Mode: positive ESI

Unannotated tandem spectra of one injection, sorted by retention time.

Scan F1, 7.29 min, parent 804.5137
| m/z | rel. int. |
|---|---|
| 804.5136 | 100 |
| 802.0364 | 16 |
| 802.5369 | 15 |
| 283.2641 | 7 |
| 89.0601 | 3 |
| 133.0851 | 2 |
| 793.5283 | 2 |
| 794.0186 | 2 |
| 801.5013 | 1 |
| 377.2111 | 1 |

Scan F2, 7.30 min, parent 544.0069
| m/z | rel. int. |
|---|---|
| 544.0070 | 100 |
| 542.3325 | 11 |
| 89.0583 | 9 |
| 541.9986 | 8 |
| 166.0892 | 7 |
| 133.0846 | 6 |
| 232.1272 | 6 |
| 177.1133 | 6 |
| 333.1867 | 5 |
| 188.1056 | 5 |

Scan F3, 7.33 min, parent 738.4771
| m/z | rel. int. |
|---|---|
| 738.4741 | 100 |
| 735.9949 | 16 |
| 736.5005 | 13 |
| 735.5250 | 4 |
| 133.0845 | 3 |
| 735.4684 | 3 |
| 283.2645 | 2 |
| 177.1137 | 2 |
| 89.0586 | 2 |
| 727.4811 | 2 |

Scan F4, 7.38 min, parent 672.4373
| m/z | rel. int. |
|---|---|
| 672.4349 | 100 |
| 669.9575 | 15 |
| 670.4577 | 9 |
| 89.0582 | 4 |
| 177.1122 | 4 |
| 133.0850 | 3 |
| 661.4474 | 2 |
| 283.2625 | 2 |
| 221.1377 | 2 |
| 661.9449 | 2 |

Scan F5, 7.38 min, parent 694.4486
| m/z | rel. int. |
|---|---|
| 694.4478 | 100 |
| 691.9688 | 17 |
| 692.4702 | 12 |
| 691.5001 | 4 |
| 89.0585 | 4 |
| 691.4393 | 3 |
| 177.1120 | 2 |
| 133.0844 | 2 |
| 683.9587 | 2 |
| 683.4592 | 2 |

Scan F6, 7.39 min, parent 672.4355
| m/z | rel. int. |
|---|---|
| 672.4349 | 100 |
| 669.9550 | 12 |
| 670.4561 | 8 |
| 89.0579 | 3 |
| 661.9434 | 3 |
| 133.0865 | 3 |
| 661.4413 | 3 |
| 283.2614 | 2 |
| 669.4280 | 2 |
| 177.1116 | 1 |

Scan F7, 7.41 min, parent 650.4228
| m/z | rel. int. |
|---|---|
| 650.4218 | 100 |
| 647.9435 | 11 |
| 648.4472 | 9 |
| 133.0860 | 3 |
| 647.4147 | 3 |
| 89.0585 | 3 |
| 639.4346 | 2 |
| 177.1117 | 2 |
| 647.4696 | 2 |
| 639.9303 | 2 |

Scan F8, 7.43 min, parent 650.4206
| m/z | rel. int. |
|---|---|
| 650.4222 | 100 |
| 647.9417 | 11 |
| 648.4473 | 8 |
| 329.1784 | 4 |
| 133.0846 | 3 |
| 89.0598 | 3 |
| 639.4296 | 3 |
| 177.1102 | 3 |
| 311.1666 | 2 |
| 639.9324 | 2 |

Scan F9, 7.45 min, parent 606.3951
| m/z | rel. int. |
|---|---|
| 606.3954 | 100 |
| 603.9169 | 7 |
| 604.4166 | 6 |
| 133.0851 | 3 |
| 595.4054 | 3 |
| 89.0597 | 2 |
| 177.1118 | 2 |
| 603.3869 | 2 |
| 595.9061 | 1 |
| 232.1317 | 1 |

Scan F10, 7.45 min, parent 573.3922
| m/z | rel. int. |
|---|---|
| 89.0593 | 100 |
| 133.0851 | 76 |
| 188.1035 | 63 |
| 166.0907 | 62 |
| 177.1120 | 55 |
| 573.3895 | 48 |
| 210.1168 | 46 |
| 232.1285 | 36 |
| 461.2665 | 33 |
| 144.0757 | 33 |

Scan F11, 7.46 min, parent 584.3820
| m/z | rel. int. |
|---|---|
| 584.3817 | 100 |
| 581.9033 | 7 |
| 582.4048 | 5 |
| 573.3930 | 3 |
| 573.8943 | 3 |
| 133.0852 | 2 |
| 89.0589 | 2 |
| 581.3751 | 2 |
| 177.1117 | 2 |
| 461.2662 | 1 |

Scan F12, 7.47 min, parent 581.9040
| m/z | rel. int. |
|---|---|
| 581.9053 | 100 |
| 573.3891 | 57 |
| 573.8916 | 42 |
| 89.0584 | 32 |
| 133.0851 | 26 |
| 177.1107 | 25 |
| 461.2634 | 20 |
| 578.8308 | 18 |
| 232.1289 | 18 |
| 254.1429 | 16 |

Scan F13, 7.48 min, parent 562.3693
| m/z | rel. int. |
|---|---|
| 562.3683 | 100 |
| 559.8886 | 5 |
| 560.3931 | 3 |
| 551.3773 | 3 |
| 551.8798 | 3 |
| 177.1117 | 3 |
| 133.0851 | 2 |
| 89.0595 | 2 |
| 439.2529 | 2 |
| 559.3604 | 2 |

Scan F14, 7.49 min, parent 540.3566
| m/z | rel. int. |
|---|---|
| 540.3557 | 100 |
| 89.0590 | 4 |
| 133.0849 | 3 |
| 177.1120 | 3 |
| 529.8685 | 3 |
| 538.3773 | 2 |
| 537.8749 | 2 |
| 529.3654 | 2 |
| 155.0992 | 2 |
| 538.4565 | 2 |

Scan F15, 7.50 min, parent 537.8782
| m/z | rel. int. |
|---|---|
| 133.0850 | 100 |
| 537.8795 | 83 |
| 529.3681 | 81 |
| 89.0587 | 68 |
| 529.8660 | 54 |
| 417.2408 | 51 |
| 232.1293 | 43 |
| 177.1115 | 37 |
| 254.1441 | 37 |
| 210.1151 | 31 |

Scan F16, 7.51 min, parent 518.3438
| m/z | rel. int. |
|---|---|
| 518.3429 | 100 |
| 89.0586 | 5 |
| 133.0848 | 5 |
| 177.1134 | 4 |
| 395.2258 | 4 |
| 516.3658 | 2 |
| 188.1033 | 2 |
| 515.8442 | 2 |
| 507.8523 | 2 |
| 507.3499 | 2 |

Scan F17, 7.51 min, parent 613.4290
| m/z | rel. int. |
|---|---|
| 613.4292 | 100 |
| 612.5087 | 1 |

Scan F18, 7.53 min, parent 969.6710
| m/z | rel. int. |
|---|---|
| 969.6703 | 100 |
| 965.7228 | 2 |
| 966.7236 | 1 |
| 967.7115 | 1 |
| 133.0856 | 1 |
| 948.6966 | 1 |

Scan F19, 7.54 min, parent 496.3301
| m/z | rel. int. |
|---|---|
| 496.3299 | 100 |
| 133.0867 | 5 |
| 89.0582 | 5 |
| 177.1130 | 4 |
| 485.3423 | 3 |
| 373.2139 | 3 |
| 493.8284 | 3 |
| 493.3230 | 2 |
| 166.0893 | 2 |
| 373.7150 | 2 |

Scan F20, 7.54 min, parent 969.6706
| m/z | rel. int. |
|---|---|
| 969.6714 | 100 |
| 965.7210 | 4 |
| 966.7199 | 1 |
| 523.3654 | 1 |
| 967.6666 | 1 |

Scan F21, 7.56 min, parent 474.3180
| m/z | rel. int. |
|---|---|
| 474.3166 | 100 |
| 309.2785 | 8 |
| 133.0841 | 7 |
| 471.3065 | 6 |
| 177.1145 | 5 |
| 89.0587 | 4 |
| 471.3662 | 3 |
| 471.8028 | 3 |
| 166.0912 | 3 |
| 155.0993 | 2 |

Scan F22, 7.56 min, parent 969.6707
| m/z | rel. int. |
|---|---|
| 969.6717 | 100 |
| 965.7202 | 3 |
| 966.7233 | 1 |
| 967.6885 | 1 |
| 523.3539 | 1 |
| 967.6038 | 1 |
| 905.6646 | 1 |
| 133.0870 | 1 |

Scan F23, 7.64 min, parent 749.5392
| m/z | rel. int. |
|---|---|
| 749.5389 | 100 |
| 746.5920 | 1 |

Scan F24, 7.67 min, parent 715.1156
| m/z | rel. int. |
|---|---|
| 715.1154 | 100 |
| 713.1318 | 18 |
| 713.4609 | 17 |
| 133.0849 | 9 |
| 89.0591 | 6 |
| 166.0898 | 5 |
| 144.0755 | 5 |
| 177.1115 | 4 |
| 232.1276 | 4 |
| 712.5406 | 3 |

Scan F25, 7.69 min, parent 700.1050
| m/z | rel. int. |
|---|---|
| 700.1038 | 100 |
| 698.4556 | 25 |
| 89.0593 | 8 |
| 177.1130 | 6 |
| 683.5247 | 4 |
| 697.4721 | 4 |
| 133.0854 | 4 |
| 144.0791 | 4 |
| 639.5082 | 4 |
| 377.2132 | 3 |

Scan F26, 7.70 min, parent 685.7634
| m/z | rel. int. |
|---|---|
| 685.7618 | 100 |
| 683.7758 | 20 |
| 684.1069 | 18 |
| 89.0586 | 6 |
| 649.3992 | 5 |
| 133.0863 | 4 |
| 678.4340 | 4 |
| 177.1127 | 3 |
| 678.1008 | 3 |
| 650.4023 | 3 |

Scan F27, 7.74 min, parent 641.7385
| m/z | rel. int. |
|---|---|
| 641.7372 | 100 |
| 639.7487 | 17 |
| 640.0847 | 15 |
| 89.0582 | 6 |
| 166.0908 | 4 |
| 133.0864 | 4 |
| 177.1126 | 3 |
| 634.4124 | 3 |
| 634.7415 | 3 |
| 221.1367 | 3 |

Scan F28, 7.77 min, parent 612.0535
| m/z | rel. int. |
|---|---|
| 612.0514 | 100 |
| 610.3998 | 10 |
| 133.0847 | 7 |
| 89.0584 | 7 |
| 177.1107 | 5 |
| 210.1157 | 4 |
| 604.7264 | 4 |
| 605.0618 | 4 |
| 188.1036 | 4 |
| 610.0486 | 3 |

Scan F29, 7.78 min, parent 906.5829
| m/z | rel. int. |
|---|---|
| 906.5822 | 100 |
| 904.1055 | 16 |
| 904.6046 | 14 |
| 177.1118 | 3 |
| 133.0859 | 2 |
| 873.5875 | 1 |
| 902.6357 | 1 |
| 144.0767 | 1 |
| 161.1190 | 1 |
| 89.0586 | 1 |

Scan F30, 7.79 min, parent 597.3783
| m/z | rel. int. |
|---|---|
| 597.3755 | 100 |
| 89.0588 | 9 |
| 595.7206 | 7 |
| 133.0847 | 6 |
| 166.0897 | 5 |
| 177.1127 | 4 |
| 188.1043 | 4 |
| 144.0768 | 3 |
| 590.0449 | 3 |
| 210.1167 | 3 |

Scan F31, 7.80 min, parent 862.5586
| m/z | rel. int. |
|---|---|
| 862.5567 | 100 |
| 860.0773 | 13 |
| 860.5793 | 12 |
| 133.0854 | 2 |
| 89.0581 | 2 |
| 177.1107 | 2 |
| 221.1422 | 1 |
| 265.1628 | 1 |
| 311.2864 | 1 |
| 852.0594 | 1 |

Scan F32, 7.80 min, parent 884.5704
| m/z | rel. int. |
|---|---|
| 884.5685 | 100 |
| 880.6063 | 22 |
| 882.5898 | 15 |
| 882.0894 | 13 |
| 881.6102 | 9 |
| 133.0862 | 2 |
| 851.5627 | 2 |
| 177.1149 | 2 |
| 852.0652 | 1 |
| 852.5576 | 1 |

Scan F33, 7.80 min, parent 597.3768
| m/z | rel. int. |
|---|---|
| 597.3763 | 100 |
| 133.0861 | 5 |
| 89.0593 | 5 |
| 595.7206 | 4 |
| 232.1296 | 4 |
| 590.0441 | 4 |
| 144.0756 | 4 |
| 188.1021 | 3 |
| 177.1115 | 3 |
| 590.3799 | 3 |

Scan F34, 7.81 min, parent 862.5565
| m/z | rel. int. |
|---|---|
| 862.5565 | 100 |
| 860.0780 | 15 |
| 860.5784 | 13 |
| 89.0589 | 2 |
| 829.5574 | 2 |
| 133.0846 | 2 |
| 311.2966 | 1 |
| 830.0435 | 1 |
| 312.3000 | 1 |
| 831.0590 | 1 |

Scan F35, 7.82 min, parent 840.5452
| m/z | rel. int. |
|---|---|
| 840.5424 | 100 |
| 838.0647 | 14 |
| 838.5682 | 13 |
| 836.5796 | 8 |
| 837.5837 | 4 |
| 133.0836 | 2 |
| 89.0592 | 2 |
| 177.1119 | 2 |
| 221.1380 | 1 |
| 830.0527 | 1 |

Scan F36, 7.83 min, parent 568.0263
| m/z | rel. int. |
|---|---|
| 568.0255 | 100 |
| 133.0850 | 7 |
| 177.1102 | 5 |
| 566.3608 | 4 |
| 89.0582 | 4 |
| 166.0888 | 3 |
| 188.1004 | 3 |
| 117.0916 | 3 |
| 210.1173 | 3 |
| 254.1418 | 2 |

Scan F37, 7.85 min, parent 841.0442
| m/z | rel. int. |
|---|---|
| 841.0439 | 100 |
| 837.5822 | 40 |
| 838.5717 | 21 |
| 836.5792 | 20 |
| 838.0657 | 16 |
| 839.0676 | 7 |
| 807.5345 | 5 |
| 808.0382 | 3 |
| 133.0852 | 2 |
| 89.0595 | 2 |

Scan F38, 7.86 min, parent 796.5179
| m/z | rel. int. |
|---|---|
| 796.5164 | 100 |
| 792.5536 | 18 |
| 794.0380 | 18 |
| 794.5416 | 17 |
| 793.5570 | 9 |
| 89.0588 | 2 |
| 177.1121 | 2 |
| 133.0847 | 2 |
| 786.0268 | 1 |
| 221.1403 | 1 |

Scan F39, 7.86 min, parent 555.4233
| m/z | rel. int. |
|---|---|
| 555.4234 | 100 |
| 553.3503 | 29 |
| 553.6855 | 18 |
| 396.3608 | 3 |
| 130.0969 | 1 |
| 89.0604 | 1 |
| 133.0865 | 1 |
| 177.1096 | 1 |
| 113.0699 | 1 |
| 102.0698 | 1 |

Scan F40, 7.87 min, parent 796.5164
| m/z | rel. int. |
|---|---|
| 796.5168 | 100 |
| 792.5541 | 34 |
| 793.5554 | 16 |
| 794.5438 | 15 |
| 794.0403 | 13 |
| 89.0579 | 2 |
| 763.5140 | 1 |
| 177.1100 | 1 |
| 133.0847 | 1 |
| 785.5271 | 1 |

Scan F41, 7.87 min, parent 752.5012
| m/z | rel. int. |
|---|---|
| 752.4904 | 100 |
| 748.5269 | 28 |
| 749.5306 | 18 |
| 750.0132 | 13 |
| 750.5187 | 12 |
| 133.0850 | 7 |
| 89.0591 | 5 |
| 177.1122 | 5 |
| 221.1380 | 4 |
| 243.1514 | 2 |

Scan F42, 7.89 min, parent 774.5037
| m/z | rel. int. |
|---|---|
| 774.5031 | 100 |
| 772.5270 | 15 |
| 772.0258 | 14 |
| 133.0864 | 2 |
| 89.0587 | 2 |
| 177.1120 | 2 |
| 741.9996 | 2 |
| 763.5119 | 1 |
| 764.0157 | 1 |
| 741.4952 | 1 |

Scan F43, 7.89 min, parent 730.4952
| m/z | rel. int. |
|---|---|
| 728.0012 | 100 |
| 728.5016 | 71 |
| 133.0853 | 66 |
| 89.0587 | 61 |
| 177.1121 | 56 |
| 221.1389 | 31 |
| 243.1519 | 24 |
| 199.1243 | 23 |
| 265.1653 | 22 |
| 312.2982 | 18 |

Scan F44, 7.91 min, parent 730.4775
| m/z | rel. int. |
|---|---|
| 730.4766 | 100 |
| 727.9994 | 18 |
| 728.5009 | 14 |
| 133.0854 | 2 |
| 89.0582 | 2 |
| 719.4853 | 2 |
| 177.1121 | 2 |
| 221.1373 | 1 |
| 719.9872 | 1 |
| 697.9722 | 1 |

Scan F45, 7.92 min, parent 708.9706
| m/z | rel. int. |
|---|---|
| 708.9651 | 100 |
| 706.4920 | 11 |
| 705.9863 | 10 |
| 705.5042 | 10 |
| 133.0849 | 6 |
| 89.0588 | 5 |
| 177.1123 | 5 |
| 706.9903 | 4 |
| 221.1377 | 3 |
| 243.1507 | 2 |

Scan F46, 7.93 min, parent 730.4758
| m/z | rel. int. |
|---|---|
| 730.4765 | 100 |
| 727.9965 | 13 |
| 728.5004 | 12 |
| 89.0590 | 3 |
| 133.0854 | 3 |
| 177.1103 | 2 |
| 719.4886 | 2 |
| 697.4659 | 2 |
| 719.9913 | 1 |
| 697.9769 | 1 |

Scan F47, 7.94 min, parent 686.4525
| m/z | rel. int. |
|---|---|
| 686.4503 | 100 |
| 683.9728 | 14 |
| 684.4749 | 10 |
| 177.1116 | 4 |
| 89.0586 | 3 |
| 133.0854 | 3 |
| 675.4598 | 3 |
| 221.1390 | 2 |
| 675.9610 | 2 |
| 199.1246 | 2 |

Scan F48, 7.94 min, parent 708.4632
| m/z | rel. int. |
|---|---|
| 708.4634 | 100 |
| 705.9857 | 12 |
| 706.4875 | 12 |
| 89.0587 | 3 |
| 133.0852 | 2 |
| 697.9735 | 2 |
| 705.5024 | 2 |
| 177.1115 | 2 |
| 675.9607 | 1 |
| 675.4576 | 1 |

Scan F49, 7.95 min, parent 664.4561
| m/z | rel. int. |
|---|---|
| 662.4619 | 100 |
| 177.1128 | 95 |
| 661.4775 | 88 |
| 661.9609 | 86 |
| 133.0850 | 84 |
| 89.0585 | 65 |
| 221.1376 | 51 |
| 660.4785 | 29 |
| 155.0983 | 25 |
| 243.1524 | 23 |

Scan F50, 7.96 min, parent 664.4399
| m/z | rel. int. |
|---|---|
| 664.4373 | 100 |
| 661.9601 | 12 |
| 662.4615 | 9 |
| 177.1127 | 5 |
| 133.0849 | 5 |
| 89.0584 | 3 |
| 221.1384 | 3 |
| 653.4464 | 3 |
| 653.9476 | 2 |
| 661.4784 | 2 |

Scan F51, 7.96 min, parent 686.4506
| m/z | rel. int. |
|---|---|
| 686.4500 | 100 |
| 683.9716 | 11 |
| 684.4741 | 10 |
| 675.4592 | 2 |
| 133.0850 | 2 |
| 89.0588 | 2 |
| 177.1127 | 2 |
| 675.9630 | 1 |
| 653.9464 | 1 |
| 221.1380 | 1 |

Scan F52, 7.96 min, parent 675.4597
| m/z | rel. int. |
|---|---|
| 133.0854 | 100 |
| 89.0582 | 98 |
| 672.4252 | 82 |
| 672.9241 | 66 |
| 675.4604 | 61 |
| 177.1123 | 60 |
| 232.1285 | 54 |
| 210.1162 | 50 |
| 188.1040 | 42 |
| 254.1428 | 41 |

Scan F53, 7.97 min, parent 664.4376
| m/z | rel. int. |
|---|---|
| 664.4370 | 100 |
| 661.9594 | 13 |
| 662.4606 | 9 |
| 653.4464 | 3 |
| 177.1113 | 2 |
| 89.0586 | 2 |
| 133.0851 | 2 |
| 653.9482 | 2 |
| 221.1380 | 1 |
| 654.4512 | 1 |

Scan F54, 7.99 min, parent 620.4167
| m/z | rel. int. |
|---|---|
| 620.4115 | 100 |
| 617.9354 | 7 |
| 177.1119 | 6 |
| 133.0858 | 6 |
| 618.4341 | 5 |
| 89.0585 | 5 |
| 540.0079 | 4 |
| 221.1387 | 3 |
| 609.4197 | 3 |
| 199.1248 | 2 |

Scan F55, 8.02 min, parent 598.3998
| m/z | rel. int. |
|---|---|
| 598.3981 | 100 |
| 595.9201 | 5 |
| 596.4219 | 3 |
| 133.0850 | 3 |
| 89.0587 | 3 |
| 587.4059 | 3 |
| 177.1117 | 3 |
| 587.9079 | 2 |
| 221.1380 | 1 |
| 155.0988 | 1 |

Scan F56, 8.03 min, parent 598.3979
| m/z | rel. int. |
|---|---|
| 598.3978 | 100 |
| 595.9196 | 6 |
| 596.4224 | 4 |
| 587.4083 | 3 |
| 587.9092 | 2 |
| 177.1118 | 2 |
| 89.0588 | 2 |
| 133.0850 | 2 |
| 588.4089 | 1 |
| 461.2652 | 1 |

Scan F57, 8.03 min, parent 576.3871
| m/z | rel. int. |
|---|---|
| 576.3845 | 100 |
| 133.0848 | 6 |
| 177.1117 | 4 |
| 89.0587 | 4 |
| 573.9062 | 3 |
| 574.4067 | 3 |
| 565.3970 | 3 |
| 565.8949 | 2 |
| 221.1384 | 2 |
| 155.0982 | 1 |

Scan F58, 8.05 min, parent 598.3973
| m/z | rel. int. |
|---|---|
| 598.3974 | 100 |
| 595.9200 | 5 |
| 596.4215 | 4 |
| 89.0588 | 3 |
| 133.0861 | 2 |
| 587.4055 | 2 |
| 587.9071 | 2 |
| 232.1285 | 2 |
| 177.1135 | 2 |
| 210.1165 | 1 |

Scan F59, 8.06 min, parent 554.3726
| m/z | rel. int. |
|---|---|
| 554.3716 | 100 |
| 133.0852 | 4 |
| 89.0593 | 3 |
| 543.3818 | 3 |
| 551.8959 | 3 |
| 177.1119 | 3 |
| 543.8832 | 2 |
| 552.3957 | 2 |
| 221.1388 | 2 |
| 155.0989 | 1 |

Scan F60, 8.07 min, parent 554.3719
| m/z | rel. int. |
|---|---|
| 554.3718 | 100 |
| 543.3821 | 3 |
| 543.8837 | 2 |
| 133.0851 | 2 |
| 552.3969 | 2 |
| 551.8926 | 2 |
| 89.0582 | 2 |
| 417.2402 | 1 |
| 188.1023 | 1 |
| 177.1112 | 1 |

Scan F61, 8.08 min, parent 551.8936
| m/z | rel. int. |
|---|---|
| 543.3786 | 100 |
| 551.8907 | 81 |
| 417.2387 | 65 |
| 133.0866 | 52 |
| 543.8826 | 47 |
| 89.0597 | 47 |
| 166.0892 | 34 |
| 417.7433 | 34 |
| 188.1036 | 32 |
| 144.0773 | 32 |

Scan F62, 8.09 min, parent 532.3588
| m/z | rel. int. |
|---|---|
| 532.3583 | 100 |
| 521.3666 | 3 |
| 133.0846 | 2 |
| 89.0585 | 2 |
| 177.1112 | 2 |
| 521.8698 | 2 |
| 395.2263 | 2 |
| 530.3823 | 1 |
| 529.8790 | 1 |
| 166.0903 | 1 |

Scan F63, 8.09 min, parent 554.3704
| m/z | rel. int. |
|---|---|
| 554.3713 | 100 |
| 552.3970 | 4 |
| 543.8820 | 3 |
| 543.3799 | 2 |
| 551.8934 | 2 |
| 133.0847 | 2 |
| 417.2411 | 2 |
| 177.1113 | 2 |
| 166.0885 | 2 |
| 89.0586 | 1 |

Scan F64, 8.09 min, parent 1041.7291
| m/z | rel. int. |
|---|---|
| 1041.7284 | 100 |
| 1037.7786 | 2 |
| 1038.7743 | 1 |

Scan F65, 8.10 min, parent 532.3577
| m/z | rel. int. |
|---|---|
| 532.3580 | 100 |
| 521.3676 | 3 |
| 89.0588 | 2 |
| 395.2270 | 2 |
| 521.8687 | 2 |
| 530.3830 | 1 |
| 529.8835 | 1 |
| 166.0916 | 1 |
| 177.1117 | 1 |
| 395.7308 | 1 |

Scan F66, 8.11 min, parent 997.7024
| m/z | rel. int. |
|---|---|
| 997.7026 | 100 |
| 993.7494 | 2 |
| 994.7583 | 1 |
| 89.0583 | 1 |
| 133.0846 | 1 |

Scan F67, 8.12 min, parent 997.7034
| m/z | rel. int. |
|---|---|
| 997.7018 | 100 |
| 993.7466 | 2 |
| 994.7462 | 1 |
| 993.6631 | 1 |
| 994.6599 | 1 |
| 909.6496 | 1 |

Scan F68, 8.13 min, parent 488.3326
| m/z | rel. int. |
|---|---|
| 488.3322 | 100 |
| 89.0593 | 2 |
| 133.0849 | 2 |
| 351.1998 | 2 |
| 177.1133 | 1 |
| 477.3391 | 1 |
| 155.0995 | 1 |
| 188.1038 | 1 |
| 477.8420 | 1 |
| 210.1162 | 1 |

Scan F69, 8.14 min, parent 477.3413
| m/z | rel. int. |
|---|---|
| 89.0600 | 100 |
| 144.0750 | 72 |
| 188.1017 | 56 |
| 166.0891 | 55 |
| 210.1164 | 52 |
| 133.0847 | 36 |
| 177.1122 | 34 |
| 308.2998 | 33 |
| 232.1292 | 24 |
| 351.7045 | 23 |

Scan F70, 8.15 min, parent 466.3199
| m/z | rel. int. |
|---|---|
| 466.3190 | 100 |
| 89.0581 | 3 |
| 133.0858 | 3 |
| 155.0987 | 2 |
| 177.1135 | 2 |
| 329.1856 | 2 |
| 102.0671 | 1 |
| 221.1357 | 1 |
| 464.3605 | 1 |
| 166.0850 | 1 |

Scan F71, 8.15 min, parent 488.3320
| m/z | rel. int. |
|---|---|
| 488.3317 | 100 |
| 188.1038 | 2 |
| 89.0608 | 2 |
| 351.2007 | 2 |
| 233.1130 | 2 |
| 232.1301 | 1 |
| 481.2677 | 1 |
| 477.8488 | 1 |
| 177.1148 | 1 |
| 486.3510 | 1 |

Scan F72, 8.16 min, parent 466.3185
| m/z | rel. int. |
|---|---|
| 466.3195 | 100 |
| 133.0841 | 3 |
| 310.3117 | 2 |
| 89.0575 | 2 |
| 329.1896 | 2 |
| 463.4207 | 1 |
| 198.1615 | 1 |
| 464.4358 | 1 |
| 144.0754 | 1 |
| 97.0985 | 1 |

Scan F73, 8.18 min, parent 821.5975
| m/z | rel. int. |
|---|---|
| 821.5972 | 100 |
| 817.6417 | 1 |

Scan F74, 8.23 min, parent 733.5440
| m/z | rel. int. |
|---|---|
| 733.5437 | 100 |
| 731.4689 | 1 |

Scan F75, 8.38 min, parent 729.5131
| m/z | rel. int. |
|---|---|
| 729.5115 | 100 |
| 726.5228 | 13 |
| 727.5071 | 12 |
| 726.5604 | 11 |
| 727.5798 | 11 |
| 726.4680 | 10 |
| 197.0777 | 6 |
| 166.1230 | 6 |
| 129.0615 | 5 |
| 390.0215 | 5 |

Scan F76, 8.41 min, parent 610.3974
| m/z | rel. int. |
|---|---|
| 610.4032 | 100 |
| 608.4158 | 27 |
| 227.2000 | 27 |
| 607.5909 | 22 |
| 325.3234 | 22 |
| 405.3479 | 19 |
| 423.3620 | 18 |
| 233.1825 | 15 |
| 596.0422 | 15 |
| 363.2070 | 14 |

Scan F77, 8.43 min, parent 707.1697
| m/z | rel. int. |
|---|---|
| 707.1719 | 100 |
| 703.4810 | 42 |
| 704.5012 | 30 |
| 373.0964 | 29 |
| 705.4925 | 28 |
| 703.5422 | 18 |
| 299.0650 | 17 |
| 187.1076 | 14 |
| 518.3223 | 13 |
| 343.0112 | 11 |

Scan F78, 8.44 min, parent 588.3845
| m/z | rel. int. |
|---|---|
| 588.3825 | 100 |
| 558.0180 | 17 |
| 227.2009 | 14 |
| 586.4160 | 13 |
| 586.0358 | 11 |
| 586.2866 | 7 |
| 585.4844 | 6 |
| 585.9021 | 6 |
| 117.0910 | 6 |
| 245.1346 | 6 |

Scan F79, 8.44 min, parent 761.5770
| m/z | rel. int. |
|---|---|
| 761.5737 | 100 |
| 759.5452 | 13 |
| 757.5394 | 6 |
| 758.5477 | 6 |
| 108.0909 | 4 |
| 758.4424 | 3 |
| 462.2861 | 3 |
| 177.1090 | 3 |
| 369.3405 | 3 |
| 481.2560 | 3 |

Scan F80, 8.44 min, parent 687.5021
| m/z | rel. int. |
|---|---|
| 687.5014 | 100 |
| 685.4814 | 65 |
| 84.8758 | 13 |
| 684.4719 | 8 |
| 371.1041 | 8 |
| 684.5309 | 5 |
| 355.0609 | 5 |
| 404.2448 | 5 |
| 283.2663 | 4 |
| 307.1841 | 4 |

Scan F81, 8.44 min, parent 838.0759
| m/z | rel. int. |
|---|---|
| 838.0821 | 100 |
| 835.6097 | 36 |
| 836.5576 | 25 |
| 835.5577 | 25 |
| 651.5302 | 21 |
| 836.0992 | 11 |
| 761.0305 | 10 |
| 353.2415 | 10 |
| 99.0796 | 9 |
| 455.0812 | 9 |

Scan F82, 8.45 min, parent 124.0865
| m/z | rel. int. |
|---|---|
| 124.0864 | 100 |
| 81.9366 | 2 |

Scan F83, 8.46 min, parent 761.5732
| m/z | rel. int. |
|---|---|
| 761.5745 | 100 |
| 759.5535 | 18 |
| 758.5297 | 7 |
| 757.5291 | 7 |
| 758.6233 | 5 |
| 279.1694 | 4 |
| 758.4662 | 4 |
| 183.1038 | 4 |
| 759.6624 | 4 |
| 206.1332 | 3 |

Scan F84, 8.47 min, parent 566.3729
| m/z | rel. int. |
|---|---|
| 566.3737 | 100 |
| 564.6414 | 16 |
| 282.2840 | 14 |
| 563.5677 | 13 |
| 563.4258 | 10 |
| 281.2901 | 9 |
| 311.3083 | 9 |
| 152.0763 | 8 |
| 564.3903 | 8 |
| 186.1236 | 8 |

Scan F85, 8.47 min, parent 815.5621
| m/z | rel. int. |
|---|---|
| 815.5590 | 100 |
| 813.5836 | 9 |
| 812.5630 | 7 |
| 262.1982 | 5 |
| 117.0889 | 5 |
| 157.1211 | 4 |
| 175.1293 | 4 |
| 813.0740 | 3 |
| 116.0717 | 3 |
| 184.0754 | 3 |

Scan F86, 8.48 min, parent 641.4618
| m/z | rel. int. |
|---|---|
| 641.4648 | 100 |
| 639.4263 | 10 |
| 638.4357 | 8 |
| 637.4784 | 6 |
| 639.4684 | 6 |
| 339.3205 | 5 |
| 283.2866 | 5 |
| 638.3828 | 5 |
| 607.4749 | 4 |
| 625.3590 | 4 |

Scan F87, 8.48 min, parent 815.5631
| m/z | rel. int. |
|---|---|
| 815.5595 | 100 |
| 813.5873 | 15 |
| 233.1746 | 6 |
| 811.5611 | 5 |
| 115.0735 | 4 |
| 813.0881 | 4 |
| 737.5121 | 4 |
| 175.1323 | 4 |
| 301.1570 | 4 |
| 349.1608 | 4 |

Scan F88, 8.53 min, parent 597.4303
| m/z | rel. int. |
|---|---|
| 597.4346 | 100 |
| 282.2782 | 16 |
| 595.4377 | 14 |
| 317.1750 | 10 |
| 343.3241 | 10 |
| 159.1178 | 9 |
| 595.3616 | 8 |
| 341.1895 | 7 |
| 595.0654 | 7 |
| 186.1281 | 6 |

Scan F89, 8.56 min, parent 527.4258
| m/z | rel. int. |
|---|---|
| 527.4280 | 100 |
| 524.8644 | 19 |
| 524.3652 | 15 |
| 524.6092 | 9 |
| 525.2580 | 9 |
| 525.3618 | 9 |
| 189.1249 | 7 |
| 161.0163 | 7 |
| 108.0853 | 7 |
| 207.2033 | 7 |

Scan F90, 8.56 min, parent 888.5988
| m/z | rel. int. |
|---|---|
| 888.6044 | 100 |
| 886.1354 | 15 |
| 885.5999 | 14 |
| 886.6020 | 9 |
| 885.6437 | 9 |
| 886.7437 | 9 |
| 383.2419 | 8 |
| 287.1555 | 8 |
| 329.7541 | 8 |
| 244.1900 | 7 |

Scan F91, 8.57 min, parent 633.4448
| m/z | rel. int. |
|---|---|
| 633.4478 | 100 |
| 521.3228 | 11 |
| 630.4435 | 8 |
| 631.4404 | 7 |
| 630.4033 | 7 |
| 329.2298 | 6 |
| 630.0934 | 5 |
| 409.1935 | 5 |
| 283.2339 | 5 |
| 631.3830 | 5 |

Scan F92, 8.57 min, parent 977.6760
| m/z | rel. int. |
|---|---|
| 977.6762 | 100 |
| 973.7509 | 5 |
| 244.1644 | 5 |
| 227.2014 | 5 |
| 507.2858 | 4 |
| 201.1515 | 4 |
| 778.9044 | 4 |
| 856.5604 | 3 |
| 213.1208 | 3 |
| 466.8735 | 3 |

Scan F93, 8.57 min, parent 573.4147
| m/z | rel. int. |
|---|---|
| 317.1730 | 100 |
| 573.4092 | 88 |
| 319.1899 | 56 |
| 571.4523 | 32 |
| 571.3989 | 28 |
| 108.0856 | 22 |
| 318.1751 | 21 |
| 320.1963 | 14 |
| 99.0808 | 12 |
| 159.1431 | 11 |

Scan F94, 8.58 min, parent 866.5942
| m/z | rel. int. |
|---|---|
| 866.6004 | 100 |
| 863.6342 | 28 |
| 864.6293 | 16 |
| 864.6756 | 16 |
| 592.2382 | 7 |
| 382.2664 | 6 |
| 179.1174 | 6 |
| 283.1929 | 6 |
| 437.2265 | 6 |
| 697.5377 | 6 |

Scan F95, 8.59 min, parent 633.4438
| m/z | rel. int. |
|---|---|
| 633.4528 | 100 |
| 329.2296 | 60 |
| 409.1973 | 43 |
| 522.3267 | 36 |
| 631.4435 | 30 |
| 521.3165 | 20 |
| 211.0920 | 15 |
| 630.4682 | 15 |
| 445.3451 | 14 |
| 631.5112 | 14 |

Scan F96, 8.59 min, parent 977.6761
| m/z | rel. int. |
|---|---|
| 977.6757 | 100 |
| 973.6627 | 9 |
| 974.6063 | 8 |
| 975.6715 | 7 |
| 973.7274 | 6 |
| 443.1531 | 6 |
| 479.0394 | 6 |
| 693.4658 | 6 |
| 266.1070 | 6 |
| 644.5395 | 6 |

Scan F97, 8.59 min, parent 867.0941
| m/z | rel. int. |
|---|---|
| 867.0906 | 100 |
| 863.6433 | 20 |
| 864.6326 | 17 |
| 864.5972 | 13 |
| 864.1225 | 9 |
| 175.1335 | 9 |
| 865.1303 | 8 |
| 115.0760 | 7 |
| 184.0750 | 6 |
| 283.2483 | 6 |

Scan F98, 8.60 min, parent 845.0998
| m/z | rel. int. |
|---|---|
| 843.5652 | 100 |
| 841.6033 | 76 |
| 87.0405 | 61 |
| 842.5986 | 59 |
| 175.1281 | 48 |
| 117.0916 | 46 |
| 753.0007 | 40 |
| 842.6512 | 40 |
| 822.8672 | 39 |
| 189.1025 | 38 |

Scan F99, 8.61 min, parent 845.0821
| m/z | rel. int. |
|---|---|
| 845.0840 | 100 |
| 842.6124 | 19 |
| 841.5708 | 19 |
| 842.5693 | 16 |
| 133.0801 | 9 |
| 198.1553 | 8 |
| 244.1733 | 7 |
| 485.3108 | 7 |
| 800.5410 | 7 |
| 842.0505 | 7 |

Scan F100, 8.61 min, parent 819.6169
| m/z | rel. int. |
|---|---|
| 819.6175 | 100 |
| 817.5929 | 22 |
| 815.5587 | 21 |
| 233.1761 | 16 |
| 817.5543 | 11 |
| 816.6370 | 9 |
| 815.6273 | 8 |
| 816.5884 | 8 |
| 816.5509 | 8 |
| 195.1479 | 7 |
